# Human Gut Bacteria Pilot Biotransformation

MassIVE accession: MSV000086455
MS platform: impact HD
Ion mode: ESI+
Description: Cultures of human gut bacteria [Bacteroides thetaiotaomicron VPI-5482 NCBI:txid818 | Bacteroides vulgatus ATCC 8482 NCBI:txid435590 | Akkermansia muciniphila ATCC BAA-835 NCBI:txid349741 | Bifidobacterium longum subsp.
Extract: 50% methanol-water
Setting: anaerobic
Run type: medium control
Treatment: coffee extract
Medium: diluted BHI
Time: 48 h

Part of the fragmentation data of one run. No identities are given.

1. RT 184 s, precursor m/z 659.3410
strong (>30%): 169.065 227.078 344.169
medium (5-30%): 70.012 120.039 141.066 199.078 215.113 217.107 228.083 229.096 247.104 298.141 316.149 345.169 491.245 659.341
weak (<5%): 170.065 230.093 240.148 245.102 326.153 346.173 374.163 397.199 413.216 588.300 657.374

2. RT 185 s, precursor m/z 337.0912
strong (>30%): 110.028 197.948 215.959 244.146
medium (5-30%): 70.012 84.031 98.929 101.905 111.033 116.029 116.944 119.919 120.040 129.064 130.049 137.934 147.077 179.933 217.107 248.131 252.950 256.943 257.960 258.962 266.143 292.967 296.147 337.093

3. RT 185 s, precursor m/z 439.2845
strong (>30%): 70.012 86.048 183.119 211.118 229.130
medium (5-30%): 84.031 98.014 110.029 112.047 116.028 117.030 120.040 129.063 136.037 184.122 185.135 212.123 316.953 326.194 439.281
weak (<5%): 159.045 176.087 188.042 213.134 217.092 226.095 244.069 395.198

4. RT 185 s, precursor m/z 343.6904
strong (>30%): 70.012 169.076 214.104 229.131
medium (5-30%): 110.028 112.044 120.039 127.047 140.046 142.061 155.047 157.075 186.106 197.075 215.107 217.108 230.135 274.135 294.140 311.167
weak (<5%): 71.015 115.045 129.065 154.064 163.044 170.080 183.118 310.181

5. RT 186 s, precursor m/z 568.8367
strong (>30%): 230.090
medium (5-30%): 70.012 129.063 133.022 213.062 226.095 231.093 339.190 468.241
weak (<5%): 72.027 86.047 186.092 198.096 243.113 329.170 340.194 469.244 566.364

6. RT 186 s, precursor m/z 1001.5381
strong (>30%): 292.112 421.166 581.365 582.365 617.296 730.382 787.401 1001.540
medium (5-30%): 136.037 169.102 197.100 215.114 272.142 293.113 310.198 326.160 367.220 385.235 422.167 478.256 489.232 518.216 589.297 618.293 702.384 710.415 731.386 788.405

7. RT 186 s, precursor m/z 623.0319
strong (>30%): 540.003 623.032
medium (5-30%): 215.113 217.109 245.108 331.941 360.182 393.961 413.967 415.965 455.980 475.987 477.984 541.008 558.014
weak (<5%): 233.072 263.119 289.928 351.946 457.976

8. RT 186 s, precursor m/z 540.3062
strong (>30%): 200.112 215.114
medium (5-30%): 70.012 86.047 155.082 173.099 183.085 183.120 195.085 201.096 201.116 211.118 216.118 227.078 228.111 229.128 230.090 308.180 312.175 316.167 331.148 391.219 409.232 410.238 519.284 537.300
weak (<5%): 136.038 244.108

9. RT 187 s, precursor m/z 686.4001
strong (>30%): 686.400
medium (5-30%): 229.131 245.106 573.313 669.373
weak (<5%): 70.011 86.043 136.035 147.039 155.046 169.075 197.075 213.061 215.114 217.104 226.096 230.090 230.137 244.108 253.109 268.112 294.140 387.215 414.231 431.243 441.213 556.286 670.375

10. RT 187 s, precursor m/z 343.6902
strong (>30%): 70.011 169.076 214.105 229.131
medium (5-30%): 104.990 110.028 112.044 120.040 127.047 129.064 142.060 154.063 155.047 157.074 163.040 170.081 186.106 197.075 215.108 217.109 230.136 294.139 310.184 311.167
weak (<5%): 84.031 183.119 244.144 312.170

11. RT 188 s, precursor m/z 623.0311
strong (>30%): 477.985 540.004 623.032
medium (5-30%): 217.108 245.107 331.939 393.960 413.967 415.964 455.978 475.988 541.006 558.016
weak (<5%): 215.113 233.071 261.071 289.926 351.948 360.179 383.219 395.957 457.979

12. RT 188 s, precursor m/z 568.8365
strong (>30%): 230.090
medium (5-30%): 70.012 86.048 129.063 213.061 226.093 231.093 339.191 468.241 469.239
weak (<5%): 72.028 84.032 133.024 198.095 200.113 214.063 215.115 243.110 329.164 340.186 356.204 440.238 451.218 553.326 567.318

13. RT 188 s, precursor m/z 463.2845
strong (>30%): 86.048 129.064 226.096 339.187
medium (5-30%): 70.011 83.996 102.010 110.027 115.045 118.044 130.063 197.098 198.095 217.110 227.078 228.144 229.133 231.146 243.113 245.098 249.101 251.123 266.124 279.120 297.125 311.196 315.139 441.244

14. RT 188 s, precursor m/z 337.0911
strong (>30%): 101.905 110.028 179.934 197.947 215.960
medium (5-30%): 70.011 84.032 98.931 111.030 116.944 119.919 120.045 129.064 130.048 134.959 147.078 155.947 166.029 199.944 217.108 226.132 237.110 244.145 257.958 266.141 275.969 292.968 337.089

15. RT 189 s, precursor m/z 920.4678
strong (>30%): 344.168 588.302
medium (5-30%): 217.106 227.079 245.105 249.102 251.119 261.102 279.118 297.123 315.140 345.170 346.168 376.179 491.241 493.241 494.245 523.253 559.274 589.304 836.418 837.426 848.423 866.437 867.438 902.460 903.456 920.473

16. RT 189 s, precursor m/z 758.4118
strong (>30%): 344.169 588.302
medium (5-30%): 199.080 217.108 227.079 245.106 268.146 345.172 491.245 589.305 758.415
weak (<5%): 70.012 171.081 218.112 228.081 229.095 246.110 247.107 316.150 326.157 346.175 387.230 415.227 471.219 492.246 590.308 659.342

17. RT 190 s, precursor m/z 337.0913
strong (>30%): 70.011 101.905 110.028 179.934 197.947 215.960 244.144
medium (5-30%): 84.031 98.930 119.919 120.039 129.062 130.048 137.934 147.078 155.060 155.947 166.032 199.944 217.109 237.113 248.128 251.127 256.942 266.143 274.956 292.969 337.091

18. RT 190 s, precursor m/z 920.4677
strong (>30%): 344.168 588.303 589.300
medium (5-30%): 169.105 227.078 230.091 245.105 249.103 251.118 261.102 279.119 297.127 315.142 326.152 341.170 345.176 346.178 376.175 428.200 493.244 523.255 524.256 590.312 836.423 837.435 866.432 867.436 902.455

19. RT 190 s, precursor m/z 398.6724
strong (>30%): 326.131 349.136 398.673
medium (5-30%): 70.011 72.028 86.047 110.027 120.039 129.064 171.044 222.076 228.076 244.142 262.105 268.111 275.108 284.117 285.109 317.125 319.139 327.133 340.129 341.133 373.168 375.669 389.674 390.170
weak (<5%): 350.138

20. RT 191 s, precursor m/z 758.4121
strong (>30%): 344.169 588.303
medium (5-30%): 199.080 217.108 227.079 245.107 247.108 268.146 345.172 491.245 589.305 758.413
weak (<5%): 70.012 169.065 171.082 218.112 228.081 229.094 246.110 316.152 326.157 346.174 387.229 415.227 471.218 492.249 590.307 659.340

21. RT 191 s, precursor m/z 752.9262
strong (>30%): 215.113 344.169 453.240 653.361
medium (5-30%): 216.116 226.094 227.077 230.090 316.171 331.146 340.147 341.152 409.236 425.242 428.205 454.240 522.263 537.298 540.273 541.292 588.300 620.339 625.365 635.351 636.347 638.351 639.353 654.363

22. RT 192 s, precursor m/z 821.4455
strong (>30%): 169.103 215.114 272.143 385.236 409.197 437.197 550.287
medium (5-30%): 70.010 86.047 127.047 155.048 197.102 216.117 229.130 244.105 254.128 338.122 339.122 367.224 410.196 438.201 522.288 551.286 552.286 581.365 582.366 607.311 608.312

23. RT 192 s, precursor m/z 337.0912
strong (>30%): 101.904 110.027 179.935 197.947 215.960 337.089
medium (5-30%): 70.012 84.032 98.930 102.011 116.946 119.918 120.040 129.064 130.048 137.936 139.085 147.078 155.951 198.948 199.945 217.108 226.130 244.146 249.113 274.957 292.963 313.171

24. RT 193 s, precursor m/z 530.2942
strong (>30%): 127.047 155.047 229.131
medium (5-30%): 70.012 120.040 230.134 284.122
weak (<5%): 128.050 156.050 183.120 217.109 245.107 274.137 302.135 376.213

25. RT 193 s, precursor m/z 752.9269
strong (>30%): 215.114 453.239 653.363
medium (5-30%): 173.098 216.118 226.095 230.088 316.173 331.147 340.149 344.168 425.242 454.245 522.262 537.300 540.275 541.281 588.300 620.341 625.371 635.353 636.342 638.352 639.353 654.366
weak (<5%): 308.182 357.175 655.367

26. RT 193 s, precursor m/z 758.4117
strong (>30%): 344.169 588.302
medium (5-30%): 199.080 215.114 217.108 227.078 229.093 245.107 268.146 345.172 415.225 491.246 589.305 758.414
weak (<5%): 70.011 171.081 226.094 228.081 246.112 247.108 269.151 340.148 346.177 387.228 471.217 492.255 590.306 659.336

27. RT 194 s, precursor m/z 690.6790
strong (>30%): 120.040 229.131 331.147 428.207
medium (5-30%): 104.008 195.083 212.114 217.060 226.094 244.108 269.089 296.143 323.156 380.159 395.220 397.156 429.209 471.237 485.234 485.733 534.264 623.813 632.815 633.321 673.340 682.352 682.857 687.403

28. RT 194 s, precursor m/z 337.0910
strong (>30%): 101.904 110.028 179.934 197.947 215.960
medium (5-30%): 70.011 83.995 84.031 98.929 112.070 119.918 120.039 129.063 130.044 134.960 147.078 155.057 155.947 199.951 216.958 226.131 240.108 244.145 250.958 266.142 274.958 292.968 337.089

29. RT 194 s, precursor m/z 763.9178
strong (>30%): 173.097 215.113 229.132 340.149 453.241 663.857 664.355
medium (5-30%): 201.097 212.080 226.092 244.108 316.173 345.170 346.171 425.239 440.242 454.234 527.273 534.217 540.272 556.786 557.288 635.353 653.364 654.371 655.348 664.858 763.925

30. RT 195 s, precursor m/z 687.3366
strong (>30%): 229.131
medium (5-30%): 70.011 212.078 217.057 230.134 288.100 309.130 343.183 428.206 440.244 441.246 534.217 647.304
weak (<5%): 120.040 167.050 171.045 183.119 184.078 185.063 189.057 314.134 326.157 331.146 423.216 535.221 601.265 605.257 619.277
